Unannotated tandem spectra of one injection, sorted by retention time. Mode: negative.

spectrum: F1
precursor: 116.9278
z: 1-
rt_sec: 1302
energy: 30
peaks:
- mz: 59.8648
  I: 4
- mz: 66.9403
  I: 3
- mz: 81.2033
  I: 4
- mz: 99.9257
  I: 24
- mz: 116.9277
  I: 100

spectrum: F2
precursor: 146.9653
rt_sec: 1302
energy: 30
peaks:
- mz: 51.9500
  I: 6
- mz: 58.9588
  I: 10
- mz: 61.9881
  I: 100
- mz: 81.9024
  I: 7
- mz: 102.9494
  I: 11

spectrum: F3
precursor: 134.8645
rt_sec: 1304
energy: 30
peaks:
- mz: 57.5006
  I: 3
- mz: 61.6764
  I: 3
- mz: 89.0235
  I: 3
- mz: 115.2938
  I: 3
- mz: 123.9266
  I: 3
- mz: 124.7960
  I: 3
- mz: 134.8647
  I: 100

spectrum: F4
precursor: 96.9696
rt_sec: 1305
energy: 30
peaks:
- mz: 78.9591
  I: 100
- mz: 96.9697
  I: 9

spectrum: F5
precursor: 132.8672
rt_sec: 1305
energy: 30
peaks:
- mz: 50.5841
  I: 3
- mz: 51.9304
  I: 4
- mz: 60.1691
  I: 3
- mz: 93.2791
  I: 3
- mz: 102.9524
  I: 4
- mz: 132.8671
  I: 100

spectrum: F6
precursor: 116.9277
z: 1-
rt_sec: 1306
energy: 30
peaks:
- mz: 65.7821
  I: 4
- mz: 66.4690
  I: 4
- mz: 70.4805
  I: 3
- mz: 76.3783
  I: 4
- mz: 99.9257
  I: 23
- mz: 116.9279
  I: 100

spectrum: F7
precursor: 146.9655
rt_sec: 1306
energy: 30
peaks:
- mz: 58.9589
  I: 8
- mz: 61.9882
  I: 100
- mz: 68.9960
  I: 9
- mz: 102.9485
  I: 16

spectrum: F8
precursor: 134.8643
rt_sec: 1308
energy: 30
peaks:
- mz: 55.4277
  I: 3
- mz: 64.2718
  I: 3
- mz: 73.7708
  I: 3
- mz: 91.7418
  I: 3
- mz: 105.8550
  I: 4
- mz: 129.6237
  I: 3
- mz: 134.8646
  I: 100

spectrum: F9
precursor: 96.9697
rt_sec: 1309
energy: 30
peaks:
- mz: 78.9589
  I: 100
- mz: 96.9693
  I: 10

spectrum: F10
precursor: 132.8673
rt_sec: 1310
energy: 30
peaks:
- mz: 61.4244
  I: 4
- mz: 62.7209
  I: 3
- mz: 65.1267
  I: 3
- mz: 79.4598
  I: 3
- mz: 80.1736
  I: 4
- mz: 122.0462
  I: 3
- mz: 132.8670
  I: 100

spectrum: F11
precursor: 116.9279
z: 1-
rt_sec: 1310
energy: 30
peaks:
- mz: 90.0093
  I: 4
- mz: 99.9257
  I: 27
- mz: 104.0015
  I: 3
- mz: 116.9277
  I: 100

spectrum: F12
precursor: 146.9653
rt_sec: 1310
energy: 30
peaks:
- mz: 58.9588
  I: 10
- mz: 61.9883
  I: 100
- mz: 102.9484
  I: 10

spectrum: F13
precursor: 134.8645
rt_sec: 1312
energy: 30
peaks:
- mz: 61.3016
  I: 3
- mz: 65.9983
  I: 3
- mz: 120.4800
  I: 4
- mz: 134.8647
  I: 100

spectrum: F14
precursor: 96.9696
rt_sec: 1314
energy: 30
peaks:
- mz: 78.9591
  I: 100
- mz: 96.9695
  I: 10

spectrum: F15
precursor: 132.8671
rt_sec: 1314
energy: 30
peaks:
- mz: 62.0327
  I: 3
- mz: 62.9594
  I: 3
- mz: 121.9405
  I: 3
- mz: 124.9773
  I: 3
- mz: 132.8675
  I: 100

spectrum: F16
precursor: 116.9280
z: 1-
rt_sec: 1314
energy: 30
peaks:
- mz: 73.0301
  I: 4
- mz: 99.9259
  I: 28
- mz: 116.9278
  I: 100

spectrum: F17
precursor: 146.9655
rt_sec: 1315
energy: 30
peaks:
- mz: 56.0428
  I: 6
- mz: 61.9883
  I: 100
- mz: 65.9798
  I: 6
- mz: 68.9958
  I: 7
- mz: 102.9485
  I: 13

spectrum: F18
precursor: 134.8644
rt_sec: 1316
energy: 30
peaks:
- mz: 61.0273
  I: 3
- mz: 61.9854
  I: 3
- mz: 134.8647
  I: 100

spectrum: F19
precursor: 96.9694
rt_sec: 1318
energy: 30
peaks:
- mz: 78.9591
  I: 100
- mz: 96.9695
  I: 10

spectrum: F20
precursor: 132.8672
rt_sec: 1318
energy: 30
peaks:
- mz: 59.2669
  I: 3
- mz: 105.1174
  I: 3
- mz: 132.8669
  I: 100

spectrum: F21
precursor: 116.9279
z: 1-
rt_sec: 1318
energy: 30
peaks:
- mz: 50.5061
  I: 4
- mz: 50.5261
  I: 3
- mz: 55.7136
  I: 3
- mz: 82.7675
  I: 5
- mz: 99.9258
  I: 28
- mz: 116.9277
  I: 100

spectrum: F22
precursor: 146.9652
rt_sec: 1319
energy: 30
peaks:
- mz: 61.9882
  I: 100
- mz: 102.9482
  I: 18
- mz: 115.8447
  I: 6

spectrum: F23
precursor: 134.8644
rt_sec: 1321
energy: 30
peaks:
- mz: 50.4969
  I: 3
- mz: 60.2158
  I: 3
- mz: 73.6422
  I: 3
- mz: 74.6085
  I: 3
- mz: 78.6938
  I: 3
- mz: 86.7915
  I: 3
- mz: 128.8032
  I: 4
- mz: 134.8647
  I: 100

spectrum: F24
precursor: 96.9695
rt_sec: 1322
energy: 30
peaks:
- mz: 78.9591
  I: 100
- mz: 96.9697
  I: 8

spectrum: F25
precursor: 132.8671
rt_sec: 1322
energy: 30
peaks:
- mz: 85.6346
  I: 4
- mz: 97.6040
  I: 4
- mz: 132.8674
  I: 100

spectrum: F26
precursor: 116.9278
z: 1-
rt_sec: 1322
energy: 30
peaks:
- mz: 51.5901
  I: 4
- mz: 52.2427
  I: 3
- mz: 56.6266
  I: 4
- mz: 57.2016
  I: 4
- mz: 62.0787
  I: 4
- mz: 76.2666
  I: 4
- mz: 99.9255
  I: 27
- mz: 116.9278
  I: 100

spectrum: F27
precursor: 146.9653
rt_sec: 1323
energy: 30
peaks:
- mz: 61.9882
  I: 100
- mz: 68.9959
  I: 8
- mz: 87.9257
  I: 7
- mz: 102.9488
  I: 13
- mz: 127.1691
  I: 6

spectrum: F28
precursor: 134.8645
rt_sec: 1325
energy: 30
peaks:
- mz: 59.4423
  I: 3
- mz: 60.7237
  I: 3
- mz: 70.5530
  I: 3
- mz: 129.9198
  I: 3
- mz: 134.8647
  I: 100

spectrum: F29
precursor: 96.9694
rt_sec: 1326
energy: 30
peaks:
- mz: 78.9592
  I: 100
- mz: 96.9698
  I: 9

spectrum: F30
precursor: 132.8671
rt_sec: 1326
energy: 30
peaks:
- mz: 72.1927
  I: 3
- mz: 86.5152
  I: 3
- mz: 125.6067
  I: 3
- mz: 132.8672
  I: 100

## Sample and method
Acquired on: Thermo Q Exactive HF hybrid Orbitrap
Run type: pooled QC
Sample: material: HEK cells; chromatography: HILIC; XBridge BEH Amide (100 x 2.1mm,2.5um)
Data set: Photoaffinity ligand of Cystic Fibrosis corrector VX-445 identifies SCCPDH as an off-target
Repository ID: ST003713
